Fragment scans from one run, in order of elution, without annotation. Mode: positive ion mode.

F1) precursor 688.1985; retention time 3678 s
strong (>30%): 149.045 221.084 342.018 343.015 344.016 345.014 357.067 361.025 431.087
medium (5-30%): 151.041 222.085 223.080 225.044 227.039 239.094 283.048 287.007 341.016 355.070 356.070 358.068 359.058 360.029 362.026 363.024 402.981 432.088 433.085

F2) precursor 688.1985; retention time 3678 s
strong (>30%): 431.097 432.084 433.081
medium (5-30%): 343.019 344.057 345.003 355.079 356.051 357.043 358.050 359.056 429.117 430.105 671.365
weak (<5%): 221.062 341.162 342.068 447.151 449.141 655.164

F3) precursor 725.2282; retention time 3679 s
strong (>30%): 364.273 365.272
medium (5-30%): 361.361 362.378 578.788 600.473 601.692 627.702 666.615 681.510 682.610 706.595 707.691
weak (<5%): 185.058 349.346 351.417 386.326 579.667 665.572 667.535

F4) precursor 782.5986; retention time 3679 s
strong (>30%): 420.438 421.421 422.397 641.706 723.646
medium (5-30%): 361.376 362.357 363.361 390.365 393.392 763.741 764.730
weak (<5%): 184.049 392.408 599.634 722.946

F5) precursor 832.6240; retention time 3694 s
strong (>30%): 446.408
medium (5-30%): 387.347 472.432 814.753
weak (<5%): 691.722

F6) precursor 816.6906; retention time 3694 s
strong (>30%): 184.073
medium (5-30%): 185.077 186.077
weak (<5%): 125.000

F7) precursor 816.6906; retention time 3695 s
strong (>30%): 183.978 184.994
medium (5-30%): 185.967 631.650 757.597 798.719
weak (<5%): 187.082 718.586 758.551 773.542 799.704

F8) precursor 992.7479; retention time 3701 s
strong (>30%): 389.188 650.814 707.615 811.645 932.718 933.609 974.750 975.637
medium (5-30%): 328.654 354.155 356.327 358.146 439.289 623.826 627.726 629.850 645.575 649.695 659.827 668.656 724.546 731.558 782.490 810.764 831.005 894.966 898.994 976.312

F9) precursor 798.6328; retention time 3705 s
strong (>30%): 617.718 738.634 739.581
medium (5-30%): 184.008 616.775 618.679 619.692 634.735 635.691 636.699 737.698
weak (<5%): 605.713 620.713 657.681 754.627

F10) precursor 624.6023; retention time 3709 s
strong (>30%): 149.045 221.084 225.043 239.095
medium (5-30%): 147.065 207.032 281.051 295.103 299.061 355.072 369.122
weak (<5%): 167.055 209.012 341.017 522.787

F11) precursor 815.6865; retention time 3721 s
strong (>30%): 184.012
medium (5-30%): 185.014 186.014 797.772
weak (<5%): 630.729 756.628 815.686

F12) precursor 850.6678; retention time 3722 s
strong (>30%): 184.008 709.715
medium (5-30%): 651.603 791.694
weak (<5%): 184.925 667.701 708.755 790.652

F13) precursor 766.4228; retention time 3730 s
strong (>30%): 707.576 723.612
medium (5-30%): 183.993 625.646 641.684 668.603
weak (<5%): 406.385 414.284 428.295 603.586 642.746 643.711 706.576 748.802 749.669

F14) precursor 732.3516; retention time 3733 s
strong (>30%): 184.003 591.610
medium (5-30%): 340.332 341.326 366.402 392.372 393.273 394.314 714.768
weak (<5%): 364.299 365.277 676.416

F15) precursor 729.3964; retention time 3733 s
strong (>30%): 353.387 712.156
medium (5-30%): 152.053 334.324 335.400 340.305 342.112 343.045 343.909 390.453 391.242 392.365 418.444 506.308 565.619 669.258 670.411 686.581 710.674 713.098 714.174 721.352
weak (<5%): 238.112 253.096 355.393 365.432 489.399 635.613

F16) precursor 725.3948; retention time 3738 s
strong (>30%): 351.321 708.407
medium (5-30%): 333.343 340.009 707.717
weak (<5%): 706.479

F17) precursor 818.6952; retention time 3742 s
strong (>30%): 184.073
medium (5-30%): 185.077 186.077
weak (<5%): 125.000

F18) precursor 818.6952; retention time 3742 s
strong (>30%): 184.038 185.050 633.680
medium (5-30%): 186.060 434.422 759.612 800.834
weak (<5%): 619.666 634.724 656.826

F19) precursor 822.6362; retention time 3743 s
strong (>30%): 184.073 763.559
medium (5-30%): 146.982 164.008 617.586 639.568 659.596 681.578 779.555 822.634
weak (<5%): 120.966 262.252 642.618

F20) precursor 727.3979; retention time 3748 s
strong (>30%): 342.063 351.300 709.672 710.480
medium (5-30%): 278.297 328.676 332.793 340.124 341.116 405.240 552.825 586.615 653.700 668.775 708.496
weak (<5%): 165.191 365.435 368.750 481.529 580.982 606.685 615.691 633.454 669.653 684.904 691.827 700.150 719.715

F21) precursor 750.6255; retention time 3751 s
strong (>30%): 184.073
medium (5-30%): 185.077 186.077 371.046 372.049
weak (<5%): 750.636

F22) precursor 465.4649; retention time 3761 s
strong (>30%): 411.422
medium (5-30%): 391.408
weak (<5%): 373.400 375.426 393.417 412.026

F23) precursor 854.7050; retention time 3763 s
strong (>30%): 184.073
medium (5-30%): 124.999 185.077
weak (<5%): 120.966 162.955 186.077 207.996 671.613 691.614

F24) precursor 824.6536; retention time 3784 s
strong (>30%): 183.966 683.623 765.637
medium (5-30%): 764.674
weak (<5%): 641.627

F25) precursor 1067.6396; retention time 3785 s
strong (>30%): 843.391 899.454 955.516
medium (5-30%): 787.329 1011.579

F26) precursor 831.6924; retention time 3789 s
strong (>30%): 448.379
medium (5-30%): 183.992 385.302 814.744
weak (<5%): 185.004 446.427 474.421 633.646 647.732 691.642 789.549

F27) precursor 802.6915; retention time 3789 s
strong (>30%): 184.073
medium (5-30%): 185.077
weak (<5%): 186.077

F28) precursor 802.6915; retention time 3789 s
strong (>30%): 184.005 802.703
medium (5-30%): 184.954 661.701 784.787
weak (<5%): 759.736 783.746

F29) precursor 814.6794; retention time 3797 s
strong (>30%): 183.983 673.683
medium (5-30%): 184.969 629.642 754.665 755.594 795.811 796.760
weak (<5%): 689.758 753.695

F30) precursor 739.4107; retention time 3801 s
strong (>30%): 365.355 722.478
medium (5-30%): 339.974 347.359 592.696 614.624 618.783 619.656 640.663 721.757
weak (<5%): 615.722 641.679 720.564

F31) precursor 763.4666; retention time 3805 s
strong (>30%): 184.073
medium (5-30%): 185.077 322.014
weak (<5%): 95.085 97.101 109.101 111.116 124.999 186.077

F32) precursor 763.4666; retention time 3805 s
strong (>30%): 184.008 389.417 407.415 746.319
medium (5-30%): 185.034 283.100 322.007 506.163 508.175 621.690 622.703 639.726 665.744
weak (<5%): 281.018 282.034 284.024 431.135 432.112 433.199 505.166 507.190 578.633 617.750 620.716 643.780 744.996

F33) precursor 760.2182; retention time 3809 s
strong (>30%): 184.073 281.051
medium (5-30%): 147.065 149.045 221.084 282.051 283.048 299.061 300.062 301.059 339.289 340.292 341.017 342.018 343.015 355.069 356.070 357.066 359.028 361.027 367.320 368.324 395.351 396.354 415.036 416.037 417.033 431.087

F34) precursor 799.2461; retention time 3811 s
strong (>30%): 183.968 739.591
medium (5-30%): 184.943 657.710 658.699 738.711 740.666 780.722 781.855
weak (<5%): 265.275 385.390 393.377 423.362 592.743 595.700 614.610 617.688 618.732 665.779 711.327 735.821 755.732 756.702

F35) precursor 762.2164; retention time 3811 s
strong (>30%): 184.073
medium (5-30%): 149.044 185.077 221.084 281.051 282.051 283.048 299.061 300.061 301.058 343.015 357.067 361.026 417.034 418.034 419.033 431.086
weak (<5%): 147.065 222.084 223.080 225.043 341.017 342.016 344.016 356.069 358.067 359.035 359.057

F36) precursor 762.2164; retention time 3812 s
strong (>30%): 184.033 281.059 282.066 283.066 431.149 505.187 506.182 507.181 620.707
medium (5-30%): 185.043 284.036 285.136 299.051 300.237 301.049 340.971 343.031 357.115 359.067 429.173 430.142 432.140 433.145 503.220 504.251 619.767 621.719 745.061

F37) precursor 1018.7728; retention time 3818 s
strong (>30%): 856.744 1001.007
medium (5-30%): 310.350 429.318 434.363 560.494 569.075 572.434 660.768 673.852 676.865 774.667 808.641 838.775 843.605 856.031 857.806 864.905 876.909 889.094 898.956 931.696 934.023 958.772 959.599 1000.336 1001.730 1009.689

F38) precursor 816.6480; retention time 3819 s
strong (>30%): 184.002
medium (5-30%): 184.977
weak (<5%): 376.381 758.671 759.695 799.882

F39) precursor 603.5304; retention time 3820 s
strong (>30%): 585.573

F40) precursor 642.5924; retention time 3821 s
strong (>30%): 341.364 342.391 607.609 624.666 625.595
medium (5-30%): 339.309 340.269 343.297 383.275 537.545
weak (<5%): 264.264 355.332 369.299 582.297 584.390 606.545

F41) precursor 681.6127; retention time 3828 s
strong (>30%): 311.292 623.671 663.641 664.694
medium (5-30%): 239.966 283.314 341.333 385.371 397.429 407.481 410.471 412.362 527.862 535.653 537.091 537.768 557.631 561.666 563.003 576.797 584.742 603.709 607.495 621.412 624.668 625.576 673.201 674.128

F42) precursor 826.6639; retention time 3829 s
strong (>30%): 183.960 645.735 646.702 664.711 685.650 767.649
medium (5-30%): 627.685 644.717 647.648 648.704 662.740 663.720 766.658
weak (<5%): 221.978 633.681 634.800 643.766 725.564 783.600 808.798

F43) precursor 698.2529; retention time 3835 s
strong (>30%): 149.045 221.084 225.043 281.051 295.103
medium (5-30%): 147.065 207.032 239.095 299.061 355.070 369.121
weak (<5%): 167.055 209.011 313.114

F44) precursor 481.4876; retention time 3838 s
strong (>30%): 426.513
medium (5-30%): 406.467 407.436 427.477
weak (<5%): 388.473 390.482 408.471

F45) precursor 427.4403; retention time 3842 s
strong (>30%): 230.271 244.152 258.242 259.296 269.148 272.225 273.306 286.232 287.242 300.274 301.351 314.288 315.329 329.318 342.323 357.391 407.405 409.392
medium (5-30%): 192.229 210.229 216.237 224.162 231.152 243.183 245.245 271.236 356.428 371.448

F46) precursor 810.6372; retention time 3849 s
strong (>30%): 392.335 474.401 669.669 751.602
medium (5-30%): 337.288 418.366 419.399 420.366 446.383 449.398 450.388 472.463 627.596 630.729 648.712 750.667 766.634 792.696
weak (<5%): 183.992 365.316 390.375 391.387 421.428 448.417 752.668 767.706

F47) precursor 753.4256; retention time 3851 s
strong (>30%): 361.408 379.373 736.292
medium (5-30%): 340.007
weak (<5%): 733.970

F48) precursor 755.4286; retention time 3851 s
strong (>30%): 361.402 379.408 380.394 381.398 738.354
medium (5-30%): 339.970 341.055 342.066 362.386 363.387 695.681 696.644 737.230
weak (<5%): 181.083 195.202 393.373 614.763

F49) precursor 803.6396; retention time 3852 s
strong (>30%): 662.661
medium (5-30%): 183.985 661.739

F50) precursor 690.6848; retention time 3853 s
strong (>30%): 565.402 579.432 690.687
medium (5-30%): 184.072 453.189 496.595 632.782 672.703 673.640
weak (<5%): 265.283 327.286 364.321 369.376 406.489 439.285 549.469 573.665 616.389 629.599 630.628 644.644 654.799 655.686

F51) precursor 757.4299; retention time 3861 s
strong (>30%): 381.450 697.691 739.629 740.513
medium (5-30%): 333.178 340.120 342.048 343.075 361.301 364.274 383.402 390.359 391.285 393.391 574.818 597.645 669.713 698.671 699.801
weak (<5%): 299.171 423.517 525.324 603.492 604.735 606.607 615.800 683.304 738.115

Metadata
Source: Homo sapiens
Instrument: LTQ Orbitrap Velos
Sample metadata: time: 3 hours; material: Calu-3 2B4 cells; treatment: MERS-CoV delta4b mutant infection; method: lipidomics, positive mode
Study: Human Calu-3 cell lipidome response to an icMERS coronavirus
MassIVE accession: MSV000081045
